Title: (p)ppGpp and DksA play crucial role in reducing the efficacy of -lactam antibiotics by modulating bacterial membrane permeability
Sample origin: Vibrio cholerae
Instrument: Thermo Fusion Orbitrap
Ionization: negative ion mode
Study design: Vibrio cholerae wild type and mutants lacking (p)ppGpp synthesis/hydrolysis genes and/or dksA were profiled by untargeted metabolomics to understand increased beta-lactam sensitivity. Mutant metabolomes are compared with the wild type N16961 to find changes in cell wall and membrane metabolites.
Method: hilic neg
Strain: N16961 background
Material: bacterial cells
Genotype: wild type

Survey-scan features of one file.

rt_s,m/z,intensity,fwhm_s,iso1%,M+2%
1173,157.0518,9.4e3,18,-,-
1173,221.1548,9.4e3,14,-,-
1173,124.0515,9.0e3,41,-,-
1173,235.1215,8.8e3,11,-,-
1173,151.0611,8.5e3,96,-,-
1173,153.0304,8.2e3,64,-,-
1173,330.1658,8.1e3,11,-,-
1173,127.0511,6.6e3,43,-,-
1173,297.2800,6.0e3,9,-,-
1173,166.0621,5.0e3,28,-,-
1175,220.9710,4.0e4,417,-,-
1175,352.2132,3.6e4,11,21,-
1175,234.1500,3.2e4,11,-,-
1175,328.1687,2.5e4,12,-,-
1175,92.0252,1.4e4,59,-,-
1175,311.2958,1.4e4,16,-,-
1175,337.3114,1.3e4,11,-,-
1175,86.0246,1.3e4,41,-,-
1175,156.0012,9.9e3,106,-,-
1175,123.0198,8.1e3,39,-,-
1177,467.2442,1.8e4,11,-,-
1177,118.0409,1.5e4,41,-,-
1177,228.0045,1.2e4,193,-,-
1177,148.0259,1.1e4,18,-,-
1177,171.0676,1.1e4,16,-,-
1177,120.0565,9.8e3,39,-,-
1177,110.0358,8.7e3,58,-,-
1177,105.0456,8.3e3,30,-,-
1177,362.9380,8.2e3,94,-,-
1177,80.9166,5.9e3,156,-,-
1177,114.9360,5.5e3,28,-,-
1177,150.0307,5.4e3,12,-,-
1177,175.0625,5.4e3,28,-,-
1177,94.0296,5.4e3,87,-,-
1177,438.8681,4.9e3,55,-,-
1179,122.0358,1.5e4,30,-,-
1179,157.0519,1.5e4,16,-,-
1179,132.0566,1.4e4,37,-,-
1179,134.0358,1.4e4,32,-,-
1179,119.0249,9.2e3,44,-,-
1179,206.1550,7.6e3,11,-,-
1179,144.0566,7.3e3,23,-,-
1179,150.0671,6.4e3,43,-,-
1179,163.0625,5.8e3,21,-,-
1179,144.0453,5.5e3,25,-,-
1179,116.0252,5.1e3,23,-,-
1179,374.9855,5.0e3,21,-,-
1180,172.9578,3.7e4,502,-,-
1180,119.0168,3.4e4,27,-,-
1180,91.0300,2.8e4,48,-,-
1180,346.9283,1.4e4,18,-,-
1180,172.0628,1.2e4,27,-,-
1180,414.3591,1.1e4,16,-,-
1180,406.9495,9.7e3,25,-,-
1180,123.0562,9.4e3,39,-,-
1180,121.0406,9.2e3,25,-,-
1180,139.0511,9.2e3,41,-,-
1180,229.0018,8.5e3,147,-,-
1180,436.8706,7.1e3,60,-,-
1180,384.8835,7.0e3,37,-,-
1180,404.9524,6.3e3,12,-,-
1180,145.0511,6.0e3,59,-,-
1180,420.9652,6.0e3,20,-,-
1180,360.9440,5.5e3,12,-,-
1182,179.0381,4.1e4,152,-,-
1182,136.8916,3.4e4,115,-,-
1182,123.9019,1.8e4,44,-,-
1182,382.8865,1.3e4,20,-,-
1182,380.8894,1.2e4,20,-,-
1182,125.9001,8.6e3,37,-,-
1182,409.3116,7.4e3,12,-,-
1182,180.8398,7.3e3,20,-,-
1182,125.8989,6.8e3,46,-,-
1182,344.9313,6.2e3,28,-,-
1182,322.8016,6.0e3,25,-,-
1182,372.8312,5.2e3,43,-,-
1182,412.8259,5.1e3,30,-,-
1184,519.3482,8.0e3,11,-,-
1184,117.9285,6.3e3,32,-,-
1184,414.8505,6.0e3,18,-,-
1184,114.9361,5.5e3,7,-,-
1184,173.9574,5.3e3,37,-,-
1186,194.9059,8.5e3,67,-,-
1186,164.0208,8.1e3,25,-,-
1186,640.7193,6.7e3,12,-,-
1186,228.0082,6.3e3,103,-,-
1186,133.0518,6.1e3,21,-,-
1188,459.3271,2.2e4,14,37,-
1188,196.9943,1.7e4,124,-,-
1189,424.8024,1.2e4,82,-,-
1189,171.0675,6.5e3,12,-,-
1189,426.8006,6.4e3,69,-,-
1193,350.8697,1.5e4,110,-,-
1193,432.8728,6.0e3,71,-,-
1193,189.0894,5.8e3,30,-,-
1196,154.9472,7.0e3,131,-,-
1196,171.0675,6.5e3,37,-,-
1196,346.8460,6.3e3,119,-,-
1196,132.9000,5.8e3,96,-,-
1198,334.8958,1.3e4,59,-,-
1198,468.7921,8.6e3,66,-,-
1198,506.8054,7.4e3,44,-,-
1198,145.0518,5.6e3,21,-,-
1198,137.8917,4.9e3,51,-,-
1200,470.7899,7.8e3,67,-,-
1202,106.0409,4.2e4,28,-,-
1202,270.8588,4.1e4,793,-,-
1202,410.7686,8.9e3,78,-,-
1202,432.8154,8.2e3,76,-,-
1202,180.8400,7.7e3,57,-,-
1202,588.7512,6.0e3,66,-,-
1202,416.8412,5.9e3,71,-,-
1204,508.7274,5.5e3,30,-,-
1204,418.7814,5.1e3,25,-,-
1205,160.9493,1.9e4,90,-,-
1205,506.7480,9.5e3,59,-,-
1205,524.7716,8.6e3,83,-,-
1205,143.9913,6.9e3,135,-,-
1207,158.9700,4.7e4,67,-,-
1207,370.8151,1.8e4,85,-,-
1207,236.9186,1.7e4,71,-,-
1207,262.8456,1.3e4,145,-,-
1207,522.7794,6.1e3,62,-,-
1207,564.7067,5.9e3,83,-,-
1207,410.8261,5.5e3,78,-,-
1207,434.7947,5.4e3,43,-,-
1209,408.7710,1.2e4,83,-,-
1209,392.7970,8.1e3,57,-,-
1209,254.8907,7.3e3,74,-,-
1209,544.7224,6.7e3,92,-,-
1209,294.8200,5.8e3,27,-,-
1211,334.8384,1.9e4,74,-,-
1211,157.0519,6.7e3,89,-,-
1211,394.7946,5.2e3,41,-,-
1212,236.8613,3.6e4,83,-,-
1212,348.7863,9.0e3,96,-,-
1212,492.7717,5.2e3,34,-,-
1212,280.9085,5.2e3,14,-,-
1212,134.8660,5.2e3,137,-,-
1214,296.8825,2.1e4,76,-,-
1214,444.7658,1.6e4,96,-,-
1214,426.7938,9.1e3,103,-,-
1214,460.7972,7.7e3,87,-,-
1214,136.9414,5.7e3,142,-,-
1216,272.8562,1.9e4,115,-,-
1216,372.8127,1.0e4,80,-,-
1216,336.8365,9.0e3,35,-,-
1216,490.7741,6.7e3,85,-,-
1218,230.8453,1.3e4,85,-,-
1218,256.8821,9.2e3,101,-,-
1218,346.2964,8.0e3,7,-,-
1218,508.7456,6.0e3,64,-,-
1220,134.9255,3.5e4,50,-,-
1220,252.8926,3.3e4,74,-,-
1220,135.8946,1.2e4,108,-,-
1220,484.7011,7.2e3,83,-,-
1220,214.8713,5.4e3,69,-,-
1220,556.6362,4.9e3,82,-,-
1221,310.7939,1.7e4,83,-,-
1221,310.8513,1.7e4,78,-,-
1221,212.9574,7.0e3,94,-,-
1221,516.7010,6.4e3,124,-,-
1221,500.7288,6.2e3,53,-,-
1221,108.0214,6.1e3,34,-,-
1223,328.8228,1.3e4,82,-,-
1223,428.7916,1.0e4,99,-,-
1223,482.7036,9.1e3,89,-,-
1223,444.7477,7.2e3,83,-,-
1223,446.7452,7.0e3,57,-,-
1223,396.8388,5.7e3,60,-,-
1225,326.8252,2.2e4,96,-,-
1225,94.9804,1.6e4,149,-,-
1225,318.8644,1.0e4,73,-,-
1225,294.8199,9.1e3,25,-,-
1225,134.9443,8.2e3,23,-,-
1225,312.7914,8.1e3,67,-,-
1225,482.7609,7.3e3,85,-,-
1227,238.8594,8.2e3,83,-,-
1227,502.7243,7.3e3,87,-,-
1227,312.8488,7.1e3,94,-,-
1227,372.7944,6.2e3,66,-,-
1227,504.7221,5.0e3,27,-,-
1227,530.7926,4.9e3,53,-,-
1228,114.9801,4.6e4,87,-,-
1228,230.8403,2.1e4,106,-,-
1228,212.8741,1.5e4,87,-,-
1228,542.7429,8.2e3,85,-,-
1228,498.7349,7.2e3,66,-,-
1228,386.7240,6.7e3,101,-,-
1228,466.7296,6.0e3,89,-,-
1228,194.0822,5.1e3,21,-,-
1230,272.8381,1.9e4,89,-,-
1230,408.8283,9.4e3,90,-,-
1232,302.7807,1.7e4,89,-,-
1232,348.7679,1.1e4,92,-,-
1232,288.8041,7.1e3,94,-,-
1232,386.7814,7.0e3,103,-,-
1232,460.6565,6.4e3,106,-,-
1232,468.7270,6.3e3,76,-,-
1232,406.7446,5.7e3,92,-,-
